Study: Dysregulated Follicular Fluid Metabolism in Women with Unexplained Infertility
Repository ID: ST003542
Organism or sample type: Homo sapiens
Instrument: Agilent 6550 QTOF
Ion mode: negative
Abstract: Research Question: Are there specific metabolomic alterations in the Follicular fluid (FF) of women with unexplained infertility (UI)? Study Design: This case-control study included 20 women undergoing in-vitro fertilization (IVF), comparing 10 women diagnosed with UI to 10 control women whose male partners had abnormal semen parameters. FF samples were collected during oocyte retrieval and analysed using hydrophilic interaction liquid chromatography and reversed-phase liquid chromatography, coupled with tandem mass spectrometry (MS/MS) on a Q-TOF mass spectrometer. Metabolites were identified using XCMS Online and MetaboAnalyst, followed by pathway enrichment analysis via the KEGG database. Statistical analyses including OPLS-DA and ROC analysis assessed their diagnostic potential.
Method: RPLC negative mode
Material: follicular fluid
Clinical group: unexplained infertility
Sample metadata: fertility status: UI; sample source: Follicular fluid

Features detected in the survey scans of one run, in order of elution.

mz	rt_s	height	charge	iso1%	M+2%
631.457	624	9.4e3	-	-	-
687.439	624	7.2e3	-	-	-
479.402	624	7.0e3	-	-	-
549.446	627	1.9e5	1	32	-
569.471	627	4.7e4	1	35	-
523.428	627	3.6e4	1	33	-
621.498	627	1.7e4	1	36	-
527.406	627	8.7e3	1	42	-
598.446	627	8.0e3	-	-	-
585.420	627	7.7e3	1	37	-
625.496	627	6.6e3	-	-	-
575.462	630	5.2e5	1	38	-
529.420	630	6.6e4	1	35	-
160.839	630	4.2e4	-	-	-
505.418	630	1.6e4	1	30	-
611.434	630	1.5e4	1	37	69
581.496	630	1.1e4	1	31	-
623.511	630	1.1e4	1	39	-
525.443	630	1.0e4	1	39	-
599.456	630	8.5e3	1	41	-
577.477	634	2.8e5	1	32	21
551.461	634	1.4e5	1	34	11
162.836	634	4.2e4	-	-	-
553.421	634	1.6e4	1	45	-
896.576	634	1.3e4	1	48	41
555.436	637	7.1e4	1	37	-
531.434	637	3.5e4	1	32	-
633.500	637	1.2e4	1	47	-
707.481	637	9.9e3	1	39	-
717.512	637	7.9e3	1	43	-
592.205	637	6.5e3	-	-	-
590.207	637	6.4e3	-	-	-
609.500	641	1.5e4	1	40	-
533.449	641	1.5e4	1	38	-
669.476	641	6.4e3	1	43	-
557.452	645	7.0e5	1	39	-
559.465	645	2.5e5	1	31	-
735.514	645	1.8e5	1	43	-
709.497	645	8.4e4	1	35	36
719.525	645	7.5e4	1	37	-
685.521	645	3.7e4	1	41	-
659.505	645	2.5e4	1	38	15
635.516	645	1.6e4	1	45	-
636.453	645	1.0e4	1	40	-
626.423	645	1.0e4	1	40	40
671.490	645	9.3e3	1	42	-
645.480	645	7.2e3	1	46	-
611.517	648	2.9e4	1	38	12
647.493	648	1.8e4	1	43	42
535.465	648	1.2e4	1	33	-
673.511	648	1.2e4	1	49	-
637.530	648	1.2e4	-	-	-
737.528	652	4.1e5	1	43	36
571.490	652	9.3e4	1	42	42
687.536	652	7.9e4	1	38	10
561.480	652	6.3e4	1	32	-
762.500	652	3.7e4	-	-	-
733.539	652	2.2e4	1	52	-
714.499	652	1.9e4	1	42	-
537.481	652	1.3e4	1	38	-
555.378	652	1.0e4	1	50	-
747.548	655	4.8e5	-	-	-
749.535	655	1.3e5	-	-	-
769.510	655	8.5e4	1	48	58
723.515	655	7.9e4	1	55	31
764.515	655	2.8e4	-	-	-
773.569	655	1.7e4	-	-	-
698.504	655	1.6e4	1	40	-
765.530	655	1.3e4	-	-	-
814.507	655	1.2e4	-	-	-
746.515	658	1.8e5	-	-	-
599.521	658	8.7e4	1	36	34
722.507	658	7.2e4	-	-	-
505.329	658	1.7e4	-	-	-
824.535	658	1.5e4	1	52	-
800.534	658	1.5e4	1	52	-
842.615	658	6.4e3	1	53	-
465.298	662	7.3e4	1	30	8
721.509	662	5.7e4	-	-	-
844.632	662	3.3e4	1	51	48
818.612	662	1.5e4	1	44	39
753.521	662	1.4e4	1	46	71
495.310	662	1.0e4	1	26	-
692.557	662	1.0e4	1	47	-
479.314	662	8.9e3	-	-	-
653.482	662	8.5e3	1	50	-
700.518	662	7.7e3	1	55	58
860.626	662	6.6e3	1	57	76
816.523	665	1.1e5	1	45	-
750.535	665	1.0e5	1	42	18
766.530	665	8.3e4	1	45	25
742.530	665	6.0e4	1	42	-
850.550	665	5.4e4	1	49	-
729.515	665	3.9e4	1	48	-
840.522	665	3.1e4	1	50	-
774.535	665	3.0e4	-	-	-
726.534	665	2.9e4	1	44	-
790.528	665	2.6e4	1	48	-
731.524	665	2.4e4	1	41	-
776.544	665	2.2e4	1	45	79
493.329	665	1.9e4	1	30	-
680.565	665	1.6e4	1	43	-
627.551	665	1.4e4	1	45	47
507.344	665	1.4e4	-	-	-
509.326	665	1.4e4	1	31	-
694.571	665	8.9e3	1	48	-
700.591	665	8.5e3	1	49	45
705.513	665	7.8e3	1	58	43
629.482	665	6.8e3	1	42	-
826.552	668	1.8e5	1	46	-
682.582	668	9.5e4	1	44	46
716.514	668	1.1e4	-	-	-
656.565	668	9.6e3	-	-	-
655.495	668	7.9e3	1	50	-
666.585	668	7.3e3	-	-	-
802.552	673	3.4e5	1	44	-
792.524	673	1.9e5	1	43	54
852.564	673	4.1e4	1	46	-
842.531	673	3.0e4	1	51	-
686.596	673	1.2e4	-	-	-
769.612	673	9.7e3	1	46	-
857.509	676	1.4e5	1	43	-
828.566	676	1.3e5	1	42	-
818.533	676	9.0e4	1	43	-
833.510	676	8.9e4	1	45	-
859.522	676	6.6e4	1	38	-
883.524	676	4.7e4	1	49	-
744.543	676	1.6e4	-	-	-
838.580	676	1.5e4	1	44	-
812.564	676	1.0e4	1	45	-
810.540	676	9.2e3	1	52	-
881.508	676	9.2e3	1	60	-
780.558	676	6.8e3	-	-	-
835.525	680	7.4e4	1	44	-
871.532	680	9.7e3	-	-	-
765.551	680	9.4e3	-	-	-
885.541	685	1.1e6	1	49	25
861.540	685	2.1e5	1	46	23
804.565	685	1.4e5	1	37	12
844.551	685	5.5e4	1	48	-
909.539	685	1.5e4	1	55	-
775.581	685	1.3e4	1	49	-
699.663	685	8.2e3	-	-	-
830.582	689	1.9e5	1	46	23
820.552	689	1.2e5	1	45	42
854.581	689	8.5e4	1	51	-
834.699	689	3.3e4	1	56	-
836.709	689	2.7e4	1	49	-
911.552	689	1.8e4	1	51	-
878.579	689	1.5e4	1	52	-
770.556	689	1.3e4	1	49	21
880.593	689	1.2e4	1	45	-
838.720	689	1.2e4	1	46	-
868.551	689	1.1e4	1	75	97
801.597	689	6.9e3	-	-	-
856.598	695	5.6e4	-	-	-
846.564	695	4.3e4	-	-	-
944.808	698	5.0e4	1	64	89
942.792	698	1.2e4	-	-	-
829.630	702	2.8e4	-	-	-
920.804	702	1.4e4	1	56	52
803.615	702	1.3e4	-	-	-
793.582	702	1.3e4	-	-	-
970.815	702	6.8e3	-	-	-
855.647	706	6.2e4	1	54	-
845.620	706	5.6e4	1	51	-
819.602	706	2.6e4	-	-	-
134.891	706	8.4e3	-	-	-
843.645	712	7.7e3	1	50	-
857.665	730	1.8e5	1	47	22
831.644	730	2.5e4	1	46	-
847.636	735	2.5e5	1	47	51
986.745	735	2.5e4	1	58	-
797.642	735	2.0e4	1	52	-
960.729	735	2.0e4	1	58	-
984.729	735	1.0e4	1	65	-
821.614	740	3.4e4	1	49	37
988.759	740	2.1e4	1	53	-
671.258	740	8.2e3	-	-	-
964.759	740	6.9e3	1	55	-
835.631	750	1.2e4	1	51	44
905.591	760	1.4e4	1	50	94
909.606	765	6.4e3	1	48	-
816.520	868	2.3e4	-	-	-
802.548	883	2.3e4	-	-	-
845.554	883	9.5e3	-	-	-
266.983	883	9.0e3	-	-	-
842.529	888	9.0e3	-	-	-
820.548	893	3.4e4	-	-	-
818.531	893	2.6e4	1	44	-
792.521	899	4.5e4	1	43	-
166.831	899	1.8e4	-	-	-
826.548	899	1.2e4	1	50	-
840.519	899	8.6e3	1	53	-
831.582	899	7.5e3	1	57	-
844.548	904	1.7e4	-	-	-
795.530	909	1.3e4	-	-	-
817.523	919	1.1e4	-	-	-
298.991	919	6.8e3	-	-	-
822.555	924	1.4e4	1	44	23
794.529	929	3.2e4	-	-	-
821.553	929	1.6e4	-	-	-
846.560	929	1.3e4	-	-	-
828.561	929	1.2e4	1	49	-
796.534	944	9.3e3	-	-	-
164.833	949	4.8e4	-	-	-
144.866	985	2.5e4	-	-	-
146.863	985	2.2e4	-	-	-
148.860	985	8.2e3	-	-	-
130.885	985	6.5e3	-	-	-
158.843	985	6.4e3	-	-	-
160.838	991	1.2e5	1	4	101
885.537	1000	2.6e4	-	-	-
268.990	1000	9.1e3	-	-	-
354.992	1000	8.8e3	-	-	-
386.994	1000	8.5e3	-	-	-
416.994	1000	6.8e3	-	-	-
367.152	1005	9.3e4	1	21	-
473.275	1005	6.9e4	1	27	-
369.166	1005	4.7e4	1	21	-
311.163	1005	4.6e4	-	-	-
325.178	1005	4.0e4	-	-	-
242.982	1005	3.1e4	-	-	-
180.985	1005	2.8e4	-	-	-
254.982	1005	2.8e4	-	-	-
265.143	1005	2.6e4	-	-	-
204.985	1005	2.6e4	-	-	-
192.985	1005	2.5e4	-	-	-
266.983	1005	2.5e4	-	-	-
304.982	1005	2.2e4	-	-	-
339.193	1005	2.2e4	-	-	-
218.984	1005	2.0e4	-	-	-
230.983	1005	1.8e4	-	-	-
216.986	1005	1.8e4	-	-	-
292.981	1005	1.8e4	-	-	-
316.983	1005	1.8e4	-	-	-
116.992	1005	1.7e4	-	-	-
358.988	1005	1.7e4	-	-	-
286.987	1005	1.7e4	-	-	-
130.989	1005	1.6e4	-	-	-
356.989	1005	1.6e4	-	-	-
368.989	1005	1.6e4	-	-	-
324.987	1005	1.5e4	-	-	-
418.991	1005	1.5e4	-	-	-
390.990	1005	1.5e4	-	-	-
228.986	1005	1.5e4	-	-	-
290.984	1005	1.5e4	-	-	-
340.989	1005	1.5e4	-	-	-
336.987	1005	1.5e4	-	-	-
220.981	1005	1.4e4	-	-	-
318.987	1005	1.4e4	-	-	-
236.985	1005	1.4e4	-	-	-
170.984	1005	1.4e4	-	-	-
374.987	1005	1.4e4	-	-	-
400.993	1005	1.4e4	-	-	-
297.147	1005	1.4e4	-	-	-
298.988	1005	1.4e4	-	-	-
308.990	1005	1.3e4	-	-	-
322.990	1005	1.3e4	-	-	-
342.983	1005	1.3e4	-	-	-
422.994	1005	1.3e4	-	-	-
380.988	1005	1.3e4	-	-	-
300.990	1005	1.3e4	-	-	-
408.988	1005	1.3e4	-	-	-
302.984	1005	1.3e4	-	-	-
350.992	1005	1.3e4	-	-	-
440.990	1005	1.3e4	-	-	-
450.993	1005	1.2e4	-	-	-
248.988	1005	1.2e4	-	-	-
372.993	1005	1.2e4	-	-	-
282.977	1005	1.2e4	-	-	-
264.987	1005	1.2e4	-	-	-
196.981	1005	1.2e4	-	-	-
348.987	1005	1.2e4	-	-	-
293.173	1005	1.2e4	-	-	-
326.986	1005	1.2e4	-	-	-
240.986	1005	1.2e4	-	-	-
262.990	1005	1.2e4	-	-	-
154.989	1005	1.2e4	-	-	-
278.984	1005	1.2e4	-	-	-
306.989	1005	1.2e4	-	-	-
472.993	1005	1.1e4	-	-	-
436.991	1005	1.1e4	-	-	-
398.990	1005	1.1e4	-	-	-
404.993	1005	1.1e4	-	-	-
378.986	1005	1.1e4	-	-	-
232.982	1005	1.1e4	-	-	-
276.987	1005	1.1e4	-	-	-
270.978	1005	1.1e4	-	-	-
376.987	1005	1.1e4	-	-	-
392.987	1005	1.1e4	-	-	-
360.990	1005	1.1e4	-	-	-
504.996	1005	1.1e4	-	-	-
438.994	1005	1.1e4	-	-	-
334.988	1005	1.1e4	-	-	-
338.992	1005	1.1e4	-	-	-
532.996	1005	1.1e4	-	-	-
430.992	1005	1.1e4	-	-	-
328.984	1005	1.1e4	-	-	-
330.987	1005	1.1e4	-	-	-
382.994	1005	1.1e4	-	-	-
468.992	1005	1.1e4	-	-	-
456.989	1005	1.1e4	-	-	-
224.992	1005	1.0e4	-	-	-
500.995	1005	1.0e4	-	-	-
434.992	1005	1.0e4	-	-	-
454.994	1005	1.0e4	-	-	-
414.992	1005	1.0e4	-	-	-
522.994	1005	1.0e4	-	-	-
406.989	1005	1.0e4	-	-	-
394.989	1005	1.0e4	-	-	-
490.991	1005	1.0e4	-	-	-
282.996	1005	9.9e3	-	-	-
412.992	1005	9.9e3	-	-	-
432.996	1005	9.9e3	-	-	-
362.992	1005	9.8e3	-	-	-
294.984	1005	9.8e3	-	-	-
410.992	1005	9.8e3	-	-	-
250.991	1005	9.8e3	-	-	-
162.995	1005	9.8e3	-	-	-
388.993	1005	9.7e3	-	-	-
344.989	1005	9.7e3	-	-	-
448.991	1005	9.6e3	-	-	-
178.989	1005	9.6e3	-	-	-
554.997	1005	9.5e3	-	-	-
396.992	1005	9.5e3	-	-	-
384.991	1005	9.4e3	-	-	-
352.988	1005	9.4e3	-	-	-
332.990	1005	9.3e3	-	-	-
482.995	1005	9.3e3	-	-	-
314.988	1005	9.3e3	-	-	-
466.992	1005	9.3e3	-	-	-
226.991	1005	9.2e3	-	-	-
442.991	1005	9.1e3	-	-	-
458.991	1005	9.1e3	-	-	-
604.997	1005	9.1e3	-	-	-
200.994	1005	9.0e3	-	-	-
486.997	1005	8.9e3	-	-	-
582.998	1005	8.9e3	-	-	-
494.997	1005	8.9e3	-	-	-
474.995	1005	8.9e3	-	-	-
568.998	1005	8.9e3	-	-	-
452.992	1005	8.9e3	-	-	-
274.989	1005	8.9e3	-	-	-
446.996	1005	8.9e3	-	-	-
194.985	1005	8.8e3	-	-	-
512.996	1005	8.8e3	-	-	-
508.992	1005	8.8e3	-	-	-
618.999	1005	8.8e3	-	-	-
480.993	1005	8.8e3	-	-	-
564.998	1005	8.8e3	-	-	-
428.993	1005	8.8e3	-	-	-
370.992	1005	8.8e3	-	-	-
470.995	1005	8.8e3	-	-	-
346.990	1005	8.7e3	-	-	-
272.992	1005	8.7e3	-	-	-
530.993	1005	8.7e3	-	-	-
364.991	1005	8.7e3	-	-	-
488.994	1005	8.6e3	-	-	-
420.994	1005	8.6e3	-	-	-
536.997	1005	8.6e3	-	-	-
312.991	1005	8.6e3	-	-	-
514.996	1005	8.6e3	-	-	-
462.996	1005	8.6e3	-	-	-
492.995	1005	8.5e3	-	-	-
444.993	1005	8.5e3	-	-	-
464.996	1005	8.5e3	-	-	-
550.998	1005	8.5e3	-	-	-
168.987	1005	8.4e3	-	-	-
518.995	1005	8.4e3	-	-	-
424.993	1005	8.4e3	-	-	-
260.990	1005	8.4e3	-	-	-
460.995	1005	8.4e3	-	-	-
208.983	1005	8.3e3	-	-	-
502.992	1005	8.3e3	-	-	-
636.999	1005	8.3e3	-	-	-
572.994	1005	8.3e3	-	-	-
506.997	1005	8.3e3	-	-	-
476.997	1005	8.2e3	-	-	-
284.991	1005	8.2e3	-	-	-
587.000	1005	8.2e3	-	-	-
310.986	1005	8.1e3	-	-	-
540.995	1005	8.1e3	-	-	-
484.995	1005	8.1e3	-	-	-
516.994	1005	8.1e3	-	-	-
595.000	1005	8.1e3	-	-	-
252.988	1005	8.1e3	-	-	-
520.996	1005	8.0e3	-	-	-
510.997	1005	8.0e3	-	-	-
615.001	1005	7.9e3	-	-	-
496.997	1005	7.9e3	-	-	-
562.998	1005	7.9e3	-	-	-
296.992	1005	7.8e3	-	-	-
246.993	1005	7.8e3	-	-	-
524.996	1005	7.8e3	-	-	-
478.996	1005	7.7e3	-	-	-
597.000	1005	7.7e3	-	-	-
528.997	1005	7.7e3	-	-	-
665.002	1005	7.7e3	-	-	-
612.998	1005	7.6e3	-	-	-
